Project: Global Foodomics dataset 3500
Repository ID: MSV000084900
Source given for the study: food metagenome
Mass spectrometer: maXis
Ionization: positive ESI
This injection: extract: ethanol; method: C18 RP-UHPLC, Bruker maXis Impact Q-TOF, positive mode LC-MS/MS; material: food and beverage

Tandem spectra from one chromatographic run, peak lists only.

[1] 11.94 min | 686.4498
- over 20%: 686.448
- 5 to 20%: 481.315 683.471

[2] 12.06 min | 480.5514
- over 20%: 480.551
- 5 to 20%: 135.002

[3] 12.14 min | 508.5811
- over 20%: 508.582
- 5 to 20%: 135.004 203.054
- up to 5%: 158.962 506.567

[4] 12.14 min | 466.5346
- over 20%: 466.534
- 5 to 20%: 135.002

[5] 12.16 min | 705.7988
- over 20%: 705.798
- 5 to 20%: 175.133 186.128 203.055 215.147 267.177 313.196 389.251 409.262 438.290 475.287 496.329 512.677 532.363 597.395 641.944 642.438 690.458 690.823 699.983 703.975 704.261

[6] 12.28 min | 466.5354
- over 20%: 466.536

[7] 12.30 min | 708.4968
- over 20%: 389.252 409.264 438.290 447.294 583.394 641.438 705.459 705.797 706.144 706.475 706.814
- 5 to 20%: 203.050 313.199 380.750 467.307 496.323 525.841 641.930 663.457 699.977 700.971 706.239

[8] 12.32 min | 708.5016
- over 20%: 705.470 705.792 706.145 706.479 706.813
- 5 to 20%: 99.083 186.125 351.225 380.245 389.235 409.268 409.767 429.273 438.289 447.295 467.809 496.327 525.345 545.363 552.335 583.391 621.417

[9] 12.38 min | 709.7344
- over 20%: 709.735
- 5 to 20%: 380.240 409.267 467.309 505.331 525.347 706.149 706.488 706.819
- up to 5%: 117.091 186.122 342.222 429.277 438.295 447.287 496.832 506.341 554.377 583.397 612.915 707.150 707.484

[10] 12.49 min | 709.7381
- over 20%: 709.737
- 5 to 20%: 380.248 409.272 438.292 467.311 706.145 706.497 706.820
- up to 5%: 322.207 389.249 429.785 473.993 512.676 525.858 554.381 563.383 583.405 584.389 621.419 679.456 707.170 707.472

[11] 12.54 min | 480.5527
- over 20%: 480.551

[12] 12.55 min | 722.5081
- over 20%: 720.494 720.740 720.994
- 5 to 20%: 408.258 409.261 447.295 496.330 524.345 525.852 585.730 590.409 599.508 601.518 603.522 623.499 625.512 685.433 709.744 709.988 710.245 719.474 719.987

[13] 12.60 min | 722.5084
- over 20%: 709.994 720.494 720.736 720.989 722.503
- 5 to 20%: 117.091 203.055 309.282 380.248 408.251 525.853 553.855 599.487 601.531 603.547 623.507 625.515 670.453 709.738 719.467 720.241 720.640

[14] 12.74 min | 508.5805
- over 20%: 508.582
- 5 to 20%: 203.047 280.961
- up to 5%: 506.566

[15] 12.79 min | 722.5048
- over 20%: 120.969 503.318 599.503 603.537 623.510 625.508 709.485 709.733 709.986 719.451 720.232 720.496 720.742 720.842 720.998 722.504
- 5 to 20%: 429.281 438.289 554.367 601.522 604.549 720.342

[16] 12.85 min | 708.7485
- over 20%: 117.091 175.135 371.244 380.743 409.264 435.285 438.292 447.289 467.309 496.333 505.341 554.374 583.388 612.417 670.949 701.534 705.230 705.474 705.983 706.454 706.817 707.160

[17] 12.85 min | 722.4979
- over 20%: 117.092 387.238 438.295 466.311 467.306 555.377 601.513 612.413 623.508 625.523 626.523 679.455 685.440 709.479 709.727 709.972 719.453 719.981 720.487 720.741 722.506

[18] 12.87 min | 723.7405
- over 20%: 720.745 720.991 721.485 721.686 722.082 723.741
- 5 to 20%: 387.236 525.343 554.374 603.537 623.496 625.516 685.437 709.487 709.731 709.987 710.231 720.246 720.487 721.247 721.876 722.171

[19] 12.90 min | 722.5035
- over 20%: 175.133 186.123 415.935 554.370 601.525 603.534 604.533 612.409 623.509 624.500 625.518 685.430 686.836 709.483 709.744 709.990 718.987 719.466 720.493 720.740 720.985 722.495

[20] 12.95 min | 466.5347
- over 20%: 466.536
- 5 to 20%: 90.977

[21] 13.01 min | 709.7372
- over 20%: 709.736
- 5 to 20%: 438.285 447.299 496.327 496.824 525.356 554.366 707.836
- up to 5%: 117.091 157.103 175.134 186.124 215.144 351.236 380.247 389.249 503.331 583.380 679.461 706.821 707.125 707.502

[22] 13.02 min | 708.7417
- over 20%: 118.098 175.135 226.950 273.190 389.252 396.928 409.270 438.295 447.290 496.333 525.350 554.871 603.402 641.448 679.463 705.460 705.797 706.477 706.807

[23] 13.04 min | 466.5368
- over 20%: 466.534

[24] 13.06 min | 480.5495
- over 20%: 480.551
- up to 5%: 365.103
